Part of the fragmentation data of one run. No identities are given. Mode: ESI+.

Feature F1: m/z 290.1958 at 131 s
85.025 (26), 97.065 (22), 123.044 (76), 135.123 (32), 139.040 (29), 147.037 (26), 166.017 (27), 167.105 (28), 171.080 (32), 208.892 (21), 213.996 (29), 231.068 (26), 233.118 (26), 290.194 (100)

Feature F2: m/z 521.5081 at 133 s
200.108 (39), 218.901 (32), 219.018 (33), 251.010 (41), 321.929 (32), 340.204 (32), 345.811 (40), 451.504 (42), 457.054 (36), 483.481 (44), 498.494 (44), 498.981 (35), 507.487 (100), 507.999 (34)

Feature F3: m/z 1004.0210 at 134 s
84.911 (26), 175.031 (29), 381.953 (21), 498.510 (22), 570.020 (25), 614.850 (18), 618.839 (23), 771.478 (21), 833.719 (18), 871.387 (22), 904.689 (27), 943.979 (100), 944.989 (18), 960.743 (20)

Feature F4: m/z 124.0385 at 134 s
82.004 (88), 83.051 (82), 95.048 (60), 124.037 (100)

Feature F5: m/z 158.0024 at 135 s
89.940 (72), 97.061 (60), 106.990 (100), 116.949 (65), 125.003 (54), 128.954 (44), 130.062 (26), 139.035 (50), 139.110 (49), 141.063 (58), 146.957 (49), 157.999 (55)

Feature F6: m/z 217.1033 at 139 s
101.037 (16), 154.143 (14), 157.046 (13), 161.125 (22), 177.086 (5), 177.979 (21), 183.108 (25), 191.087 (16), 199.117 (20), 206.954 (16), 217.102 (100)

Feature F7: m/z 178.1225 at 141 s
95.043 (7), 101.059 (22), 115.983 (14), 132.001 (17), 133.005 (19), 155.972 (15), 159.020 (15), 163.122 (21), 178.124 (100)

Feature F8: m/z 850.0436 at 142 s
203.032 (17), 240.919 (22), 244.919 (20), 264.923 (24), 314.935 (19), 451.943 (19), 500.879 (20), 618.855 (22), 665.310 (17), 719.965 (20), 805.905 (18), 807.996 (100), 848.038 (19), 850.041 (34)

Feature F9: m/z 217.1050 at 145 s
111.076 (25), 143.994 (19), 157.969 (16), 169.993 (22), 181.044 (15), 194.940 (23), 217.106 (100)

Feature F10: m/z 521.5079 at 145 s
95.050 (26), 182.073 (27), 213.107 (22), 221.118 (22), 245.050 (28), 283.914 (22), 353.663 (24), 359.937 (28), 377.924 (24), 464.972 (28), 481.002 (24), 481.468 (28), 498.504 (100), 507.995 (22)

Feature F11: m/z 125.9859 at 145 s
76.055 (41), 84.082 (36), 102.971 (22), 107.061 (100), 108.042 (31), 125.983 (51)

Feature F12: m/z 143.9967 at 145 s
79.020 (43), 84.962 (69), 102.015 (56), 102.033 (50), 103.060 (63), 122.018 (100), 125.022 (40), 125.991 (53), 126.094 (32), 127.038 (41), 143.999 (57)

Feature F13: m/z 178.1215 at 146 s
91.062 (24), 98.994 (15), 118.989 (20), 119.045 (17), 132.003 (12), 161.060 (9), 178.120 (100)

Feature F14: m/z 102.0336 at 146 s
79.016 (47), 88.023 (100), 94.855 (20)

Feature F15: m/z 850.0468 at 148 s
204.084 (24), 258.961 (22), 295.936 (20), 297.923 (22), 345.867 (36), 360.005 (22), 366.895 (23), 675.985 (38), 696.172 (27), 805.007 (21), 807.997 (100), 808.965 (23), 809.024 (30), 850.055 (30)

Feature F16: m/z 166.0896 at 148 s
84.961 (80), 103.047 (51), 120.023 (91), 120.078 (100), 123.164 (21), 124.091 (97), 125.984 (76), 133.063 (63), 137.059 (40), 143.997 (65), 151.016 (62), 162.005 (62)

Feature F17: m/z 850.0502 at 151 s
140.929 (14), 185.948 (14), 231.945 (16), 234.970 (17), 276.974 (13), 279.979 (14), 309.064 (13), 339.944 (17), 563.990 (13), 597.078 (18), 623.015 (15), 807.995 (100), 809.013 (16), 841.613 (15)

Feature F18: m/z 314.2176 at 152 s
90.063 (30), 103.078 (44), 127.074 (48), 133.086 (38), 140.116 (34), 147.102 (38), 149.060 (31), 151.041 (31), 178.117 (36), 191.145 (34), 213.956 (36), 235.086 (33), 295.082 (38), 297.186 (100)

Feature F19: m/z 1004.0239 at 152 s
287.105 (25), 347.136 (17), 360.915 (25), 481.761 (23), 531.171 (18), 576.765 (19), 656.173 (22), 677.222 (20), 683.985 (22), 713.037 (19), 868.508 (18), 877.742 (18), 943.990 (100), 944.994 (22)

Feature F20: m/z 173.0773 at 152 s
113.094 (41), 115.041 (28), 128.109 (38), 130.058 (29), 132.006 (26), 143.999 (40), 149.937 (19), 150.014 (30), 155.070 (29), 156.971 (31), 173.077 (100)

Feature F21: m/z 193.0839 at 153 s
132.106 (44), 133.083 (44), 151.097 (34), 151.981 (34), 159.113 (38), 169.959 (29), 176.978 (20), 193.081 (100)

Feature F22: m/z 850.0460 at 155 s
251.070 (19), 265.143 (22), 271.038 (19), 431.952 (18), 441.987 (19), 451.162 (18), 608.253 (17), 632.878 (20), 694.034 (19), 719.580 (21), 778.956 (18), 807.992 (100), 809.002 (19), 850.038 (35)

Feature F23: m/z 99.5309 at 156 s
97.026 (88), 97.524 (100)

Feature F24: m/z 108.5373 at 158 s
87.004 (100), 89.504 (31), 98.511 (96)

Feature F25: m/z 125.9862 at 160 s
81.046 (40), 84.042 (46), 84.958 (53), 85.063 (100), 109.028 (53), 109.063 (24)

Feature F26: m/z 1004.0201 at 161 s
140.062 (22), 158.019 (23), 251.083 (21), 309.116 (29), 356.142 (21), 438.850 (28), 442.920 (22), 450.183 (27), 458.730 (25), 461.135 (21), 576.866 (21), 583.252 (21), 943.992 (100), 945.006 (58)

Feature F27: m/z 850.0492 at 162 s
246.921 (53), 299.927 (32), 314.085 (31), 346.969 (38), 452.878 (30), 452.929 (28), 482.992 (33), 500.211 (34), 500.976 (35), 546.161 (30), 564.944 (31), 677.000 (30), 807.999 (100), 850.054 (51)

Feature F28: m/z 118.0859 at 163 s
100.073 (4), 118.085 (100)

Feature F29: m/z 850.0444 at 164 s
170.026 (24), 234.961 (19), 245.937 (24), 276.964 (22), 333.147 (23), 395.929 (21), 516.711 (22), 533.138 (19), 641.061 (21), 807.922 (21), 807.997 (100), 808.992 (33), 811.026 (20), 850.043 (32)

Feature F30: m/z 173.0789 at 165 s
95.089 (35), 131.925 (34), 151.029 (10), 151.136 (8), 155.077 (36), 156.074 (33), 173.078 (100)

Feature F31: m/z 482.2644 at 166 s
140.073 (29), 145.045 (31), 145.098 (27), 207.100 (34), 231.035 (38), 233.079 (25), 252.998 (24), 303.120 (25), 307.113 (22), 339.138 (39), 381.840 (29), 391.071 (30), 443.325 (39), 482.266 (100)

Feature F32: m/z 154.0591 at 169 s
97.065 (28), 121.040 (24), 127.035 (55), 127.080 (16), 133.051 (19), 136.054 (40), 136.077 (25), 137.059 (10), 139.033 (23), 141.049 (14), 148.967 (8), 154.061 (100)

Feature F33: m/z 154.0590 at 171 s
108.042 (18), 109.066 (17), 111.966 (8), 113.958 (20), 121.045 (17), 127.033 (20), 127.071 (15), 129.978 (24), 130.973 (20), 135.091 (15), 136.934 (22), 141.016 (16), 151.032 (20), 154.058 (100)

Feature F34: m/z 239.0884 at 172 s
98.104 (17), 121.082 (19), 121.102 (24), 133.056 (13), 133.086 (15), 156.854 (25), 161.136 (17), 179.092 (15), 192.100 (19), 193.129 (16), 193.972 (19), 200.125 (22), 205.880 (15), 239.088 (100)

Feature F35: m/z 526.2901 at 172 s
101.063 (38), 132.104 (54), 151.036 (35), 181.050 (47), 281.138 (42), 311.161 (39), 313.092 (31), 346.185 (42), 353.061 (31), 355.074 (38), 404.143 (32), 405.059 (33), 523.120 (31), 526.286 (100)

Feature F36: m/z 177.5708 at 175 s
74.953 (24), 111.083 (100), 113.041 (6), 120.047 (32), 124.004 (30), 124.164 (20), 142.030 (11), 150.105 (37), 157.004 (27), 166.058 (33), 173.002 (11), 175.037 (31)

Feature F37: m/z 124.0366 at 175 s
84.963 (100), 88.024 (91), 98.976 (89), 105.032 (49), 107.092 (74), 124.034 (75)

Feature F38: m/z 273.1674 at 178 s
80.949 (11), 132.898 (17), 153.127 (26), 159.118 (19), 199.044 (22), 209.130 (24), 214.043 (18), 216.154 (21), 217.102 (19), 273.167 (100)

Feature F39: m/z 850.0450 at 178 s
178.945 (24), 245.940 (23), 339.929 (24), 380.223 (32), 381.184 (27), 526.248 (24), 544.884 (23), 548.114 (24), 609.961 (26), 652.014 (24), 675.960 (27), 755.030 (22), 808.001 (100), 850.040 (62)

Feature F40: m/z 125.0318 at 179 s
84.960 (100), 97.063 (66), 125.035 (48)

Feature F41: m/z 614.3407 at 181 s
138.067 (8), 151.005 (9), 167.071 (13), 178.088 (9), 191.071 (11), 278.912 (9), 286.139 (10), 312.189 (10), 436.999 (10), 496.874 (9), 510.063 (10), 596.034 (11), 602.760 (10), 614.339 (100)

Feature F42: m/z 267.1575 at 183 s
131.071 (12), 171.096 (18), 177.086 (12), 182.084 (12), 216.174 (12), 240.148 (7), 247.126 (11), 248.134 (11), 249.130 (14), 267.155 (100)

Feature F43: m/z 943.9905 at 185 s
317.023 (13), 332.711 (12), 377.958 (11), 451.056 (14), 453.119 (15), 463.220 (11), 470.130 (11), 487.068 (13), 547.230 (15), 567.101 (14), 680.091 (11), 804.619 (12), 816.129 (13), 943.992 (100)

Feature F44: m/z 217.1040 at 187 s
111.049 (19), 129.051 (24), 133.993 (18), 148.977 (21), 154.044 (28), 159.061 (17), 167.110 (16), 168.026 (22), 181.085 (20), 183.103 (25), 188.104 (20), 191.010 (21), 217.104 (100)

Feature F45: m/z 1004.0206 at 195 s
229.000 (25), 314.899 (22), 315.129 (25), 317.150 (25), 525.082 (24), 548.193 (22), 710.995 (22), 724.206 (22), 796.542 (22), 825.132 (22), 942.964 (22), 943.992 (100), 944.985 (29), 977.203 (25)

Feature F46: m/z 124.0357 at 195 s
123.054 (38), 123.116 (60), 124.039 (100), 124.084 (32)

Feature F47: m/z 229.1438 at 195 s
89.064 (74), 105.069 (25), 109.126 (78), 114.926 (53), 125.065 (61), 140.903 (99), 163.031 (86), 204.959 (68), 209.021 (67), 210.155 (100)

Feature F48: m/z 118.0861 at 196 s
105.138 (6), 118.087 (100)

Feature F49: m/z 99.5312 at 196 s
98.992 (100), 99.013 (89), 99.945 (61)

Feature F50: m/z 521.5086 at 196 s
148.020 (59), 181.052 (59), 212.872 (54), 225.010 (46), 225.076 (46), 237.074 (48), 266.975 (60), 323.125 (56), 340.942 (50), 351.073 (49), 390.301 (59), 410.836 (52), 498.494 (100), 510.503 (63)

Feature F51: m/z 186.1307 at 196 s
99.063 (26), 114.088 (16), 122.110 (25), 122.959 (20), 127.094 (32), 130.937 (21), 143.989 (25), 144.952 (24), 153.955 (12), 161.936 (18), 163.115 (100), 164.112 (30), 167.141 (24), 169.128 (24)

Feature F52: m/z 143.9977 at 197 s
98.060 (46), 104.041 (64), 122.021 (100)

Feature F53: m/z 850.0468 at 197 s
241.049 (33), 248.914 (40), 348.972 (35), 409.967 (32), 423.009 (35), 440.000 (33), 443.711 (33), 513.535 (30), 515.149 (31), 545.427 (30), 568.849 (31), 629.597 (30), 807.991 (100), 850.047 (64)

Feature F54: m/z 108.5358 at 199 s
98.511 (100), 98.988 (27)

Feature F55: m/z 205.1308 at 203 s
93.074 (21), 94.948 (5), 115.109 (22), 133.970 (32), 141.134 (15), 145.010 (19), 173.216 (28), 179.012 (22), 202.101 (25), 205.128 (100)

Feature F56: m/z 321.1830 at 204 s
116.016 (17), 162.022 (100), 163.026 (16), 169.118 (18), 183.121 (20), 184.174 (17), 201.129 (19), 218.158 (15), 277.093 (16), 300.013 (20), 304.160 (63), 305.155 (23), 319.148 (16), 321.180 (25)

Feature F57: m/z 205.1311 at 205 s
109.103 (45), 134.051 (17), 135.081 (25), 146.958 (31), 163.054 (33), 163.107 (29), 165.114 (27), 166.101 (34), 178.119 (40), 187.075 (14), 187.094 (16), 205.128 (100)

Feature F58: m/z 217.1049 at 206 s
117.989 (16), 137.092 (25), 154.985 (13), 185.049 (15), 193.005 (18), 193.997 (21), 210.954 (16), 217.102 (100)

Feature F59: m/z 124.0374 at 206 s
110.877 (100)

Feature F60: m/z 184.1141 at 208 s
97.045 (29), 124.038 (30), 130.966 (36), 133.844 (30), 140.071 (32), 141.958 (88), 143.089 (56), 145.105 (31), 156.138 (90), 161.099 (98), 162.011 (38), 162.099 (34), 163.112 (52), 184.115 (100)

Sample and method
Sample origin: Homo sapiens
Instrument: maXis
Study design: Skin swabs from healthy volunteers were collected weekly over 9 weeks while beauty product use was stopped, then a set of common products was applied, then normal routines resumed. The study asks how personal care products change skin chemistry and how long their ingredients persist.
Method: C18 positive ESI, maXis Q-TOF
Time: week 4
Clinical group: healthy
Material: skin swab, Armpit
Treatment: common beauty products applied
Project: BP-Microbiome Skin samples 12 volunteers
